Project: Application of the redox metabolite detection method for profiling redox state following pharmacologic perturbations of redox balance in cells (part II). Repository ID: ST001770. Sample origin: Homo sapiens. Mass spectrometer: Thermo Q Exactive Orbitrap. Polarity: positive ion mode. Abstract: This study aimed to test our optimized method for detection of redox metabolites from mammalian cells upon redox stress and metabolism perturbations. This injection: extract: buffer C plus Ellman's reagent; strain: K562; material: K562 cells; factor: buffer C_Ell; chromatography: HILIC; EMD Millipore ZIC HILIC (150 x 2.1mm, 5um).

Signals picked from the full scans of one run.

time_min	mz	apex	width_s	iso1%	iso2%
13.34	414.005	5.0e4	44	-	-
13.34	172.096	4.8e4	13	-	-
13.34	287.221	4.7e4	11	-	-
13.34	261.242	4.6e4	24	-	-
13.38	659.515	1.4e5	9	-	-
13.38	660.055	1.3e5	31	-	-
13.38	137.075	7.3e4	15	-	-
13.41	659.900	4.1e5	17	-	-
13.41	659.824	3.0e5	39	-	-
13.41	659.746	2.4e5	26	-	-
13.41	659.978	2.2e5	39	-	-
13.41	612.693	1.8e5	17	-	-
13.41	779.242	1.3e5	13	-	-
13.41	670.101	8.3e4	20	-	-
13.41	147.105	8.2e4	13	-	-
13.41	212.084	6.0e4	39	-	-
13.41	257.153	4.9e4	28	-	-
13.45	714.474	3.7e5	44	-	-
13.45	137.066	2.0e5	13	-	-
13.45	226.086	1.5e5	26	-	-
13.45	189.134	1.5e5	17	-	-
13.45	137.076	1.4e5	24	-	-
13.45	311.035	1.3e5	26	-	-
13.45	231.069	1.1e5	28	-	-
13.45	127.061	1.0e5	78	-	-
13.45	212.105	7.2e4	11	-	-
13.45	509.090	7.2e4	24	-	-
13.45	387.029	7.1e4	26	-	-
13.45	251.185	6.5e4	87	-	-
13.49	191.076	7.1e5	24	7	-
13.49	714.558	6.5e5	44	85	-
13.49	779.698	3.1e5	31	-	-
13.49	779.516	3.0e5	39	-	-
13.49	779.608	2.9e5	44	-	-
13.49	779.426	2.5e5	20	-	-
13.49	289.053	2.4e5	24	-	-
13.49	715.059	2.2e5	33	-	-
13.49	315.187	1.4e5	17	-	-
13.49	130.081	9.0e4	11	-	-
13.49	684.200	6.8e4	9	-	-
13.49	159.168	5.9e4	9	-	-
13.49	399.346	5.8e4	31	-	-
13.49	463.146	5.7e4	26	-	-
13.52	714.725	8.0e5	39	-	-
13.52	84.081	7.6e5	17	-	-
13.52	129.102	6.5e5	20	-	-
13.52	355.154	5.7e5	68	-	-
13.52	621.065	1.8e5	7	-	-
13.52	828.088	1.8e5	9	-	-
13.52	137.065	1.7e5	24	-	-
13.52	138.068	1.7e5	31	-	-
13.52	119.085	1.6e5	239	-	-
13.52	293.217	1.3e5	17	-	-
13.52	331.164	9.1e4	17	-	-
13.52	359.163	8.4e4	17	-	-
13.52	337.169	7.9e4	20	-	-
13.52	185.068	7.8e4	11	-	-
13.52	219.189	7.6e4	35	-	-
13.52	366.213	5.9e4	17	-	-
13.52	429.141	5.6e4	11	-	-
13.52	353.146	5.6e4	15	-	-
13.52	278.202	5.6e4	63	-	-
13.52	487.107	5.6e4	15	-	-
13.52	110.071	5.2e4	13	-	-
13.56	155.127	9.7e5	20	-	-
13.56	148.110	2.8e5	17	-	-
13.56	857.266	1.7e5	9	-	-
13.56	252.996	1.0e5	135	-	-
13.56	304.247	1.0e5	482	-	-
13.56	172.152	8.5e4	222	-	-
13.56	933.884	8.4e4	15	-	-
13.56	413.163	7.8e4	15	-	-
13.56	283.036	7.3e4	24	-	-
13.56	191.102	6.9e4	15	-	-
13.56	139.050	6.7e4	24	-	-
13.56	435.145	6.7e4	15	-	-
13.56	213.094	6.6e4	17	-	-
13.56	154.123	6.5e4	15	-	-
13.56	112.075	6.3e4	15	-	-
13.56	305.069	5.9e4	11	-	-
13.56	147.065	5.6e4	11	-	-
13.56	251.135	5.6e4	22	-	-
13.56	268.103	5.4e4	26	-	-
13.56	409.011	5.0e4	15	-	-
13.56	464.372	4.9e4	17	-	-
13.56	123.117	4.7e4	31	-	-
13.56	305.018	4.6e4	22	-	-
13.60	137.103	4.5e5	20	-	-
13.60	468.181	3.1e5	13	-	-
13.60	399.143	2.0e5	28	-	-
13.60	137.076	1.4e5	17	-	-
13.60	210.108	1.4e5	24	-	-
13.60	286.055	1.1e5	13	-	-
13.60	212.105	8.8e4	9	-	-
13.60	225.052	8.3e4	26	-	-
13.60	255.097	7.7e4	35	-	-
13.60	512.145	7.6e4	11	-	-
13.60	692.070	5.9e4	20	-	-
13.60	506.128	4.7e4	11	-	-
13.63	130.050	7.1e5	317	-	-
13.63	304.065	4.9e5	15	-	-
13.63	367.134	4.1e5	15	12	-
13.63	366.040	3.7e5	15	-	-
13.63	659.669	2.9e5	37	-	-
13.63	857.468	1.9e5	31	-	-
13.63	147.119	1.7e5	13	-	-
13.63	665.127	1.2e5	9	-	-
13.63	464.017	1.1e5	15	-	-
13.63	276.071	1.0e5	15	-	-
13.63	388.021	9.1e4	17	-	-
13.63	360.032	8.1e4	13	-	-
13.63	137.078	7.5e4	15	-	-
13.63	687.108	7.0e4	11	-	-
13.63	120.055	7.0e4	20	-	-
13.63	143.106	6.6e4	15	-	-
13.63	267.112	5.7e4	20	-	-
13.63	490.150	5.4e4	9	-	-
13.63	287.221	5.1e4	17	-	-
13.63	150.026	4.9e4	15	-	-
13.63	174.123	4.7e4	13	-	-
13.67	218.186	5.2e5	63	-	-
13.67	209.074	1.1e5	31	-	-
13.67	267.058	9.1e4	28	-	-
13.67	128.070	8.7e4	50	-	-
13.67	289.040	7.2e4	31	-	-
13.67	400.243	6.3e4	24	-	-
13.67	172.133	5.9e4	65	-	-
13.67	249.066	5.9e4	26	-	-
13.67	141.091	4.9e4	22	-	-
13.67	261.242	4.9e4	20	-	-
13.70	151.111	6.9e4	170	-	-
13.70	174.127	5.2e4	63	-	-
13.70	149.059	5.2e4	22	-	-
13.70	257.152	5.0e4	17	-	-
13.70	166.107	4.9e4	9	-	-
13.70	193.143	4.6e4	15	-	-
13.70	169.122	4.5e4	17	-	-
13.74	621.692	1.2e5	9	-	-
13.74	779.882	8.5e4	9	-	-
13.74	233.124	8.2e4	11	-	-
13.74	139.018	5.1e4	9	-	-
13.78	132.065	6.7e4	24	-	-
13.78	201.972	4.9e4	11	-	-
13.81	128.953	2.1e5	17	-	-
13.81	186.912	6.5e4	11	-	-
13.81	218.984	5.7e4	13	-	-
13.81	198.905	5.3e4	9	-	-
13.81	217.950	4.8e4	9	-	-
13.85	779.334	1.8e5	20	-	-
13.85	203.006	1.0e5	24	-	-
13.85	200.184	5.4e4	15	-	-
13.85	179.990	4.6e4	9	-	-
13.89	266.966	9.5e4	68	-	-
13.89	130.142	8.4e4	54	-	-
13.89	163.075	7.0e4	31	-	-
13.89	220.133	6.8e4	72	-	-
13.92	317.059	2.6e5	11	-	-
13.92	157.108	2.2e5	9	-	-
13.92	136.021	1.4e5	532	-	-
13.92	933.832	9.4e4	7	-	-
13.92	169.133	6.1e4	15	-	-
13.92	74.060	5.5e4	9	-	-
13.96	70.065	3.7e5	9	-	-
13.96	709.789	3.2e5	19	-	-
13.96	491.171	1.3e5	11	-	-
13.96	715.059	1.1e5	15	-	-
13.96	237.080	9.0e4	13	-	-
13.96	415.175	8.7e4	13	-	-
13.96	241.064	8.5e4	9	-	-
13.96	235.056	6.7e4	9	-	-
14.03	175.103	2.8e5	24	-	-
14.03	175.143	2.5e5	6	-	-
14.03	387.176	2.1e5	26	-	-
14.03	172.169	7.5e4	26	-	-
14.07	70.065	7.3e5	9	-	-
14.07	387.209	4.4e5	33	-	-
14.07	621.317	4.1e5	22	-	-
14.07	741.416	2.4e5	19	-	-
14.07	643.298	2.3e5	24	-	-
14.07	213.074	2.1e5	33	-	-
14.07	72.081	1.4e5	30	-	-
14.07	213.065	1.3e5	11	-	-
14.07	175.078	1.3e5	15	-	-
14.07	195.101	1.1e5	194	-	-
14.07	839.388	1.0e5	19	-	-
14.07	155.106	8.9e4	150	-	-
14.10	719.434	8.0e5	17	35	-
14.10	567.306	4.0e5	24	-	-
14.10	561.287	3.6e5	17	-	-
14.10	179.090	2.7e5	37	-	-
14.10	871.562	2.6e5	11	-	-
14.10	893.543	2.2e5	15	-	-
14.10	710.361	2.2e5	17	-	-
14.10	817.407	1.5e5	19	-	-
14.10	388.201	1.4e5	26	-	-
14.10	583.270	1.3e5	11	-	-
14.10	205.086	1.3e5	185	-	-
14.10	112.087	1.1e5	28	-	-
14.10	610.181	1.1e5	17	-	-
14.10	132.102	9.5e4	83	-	-
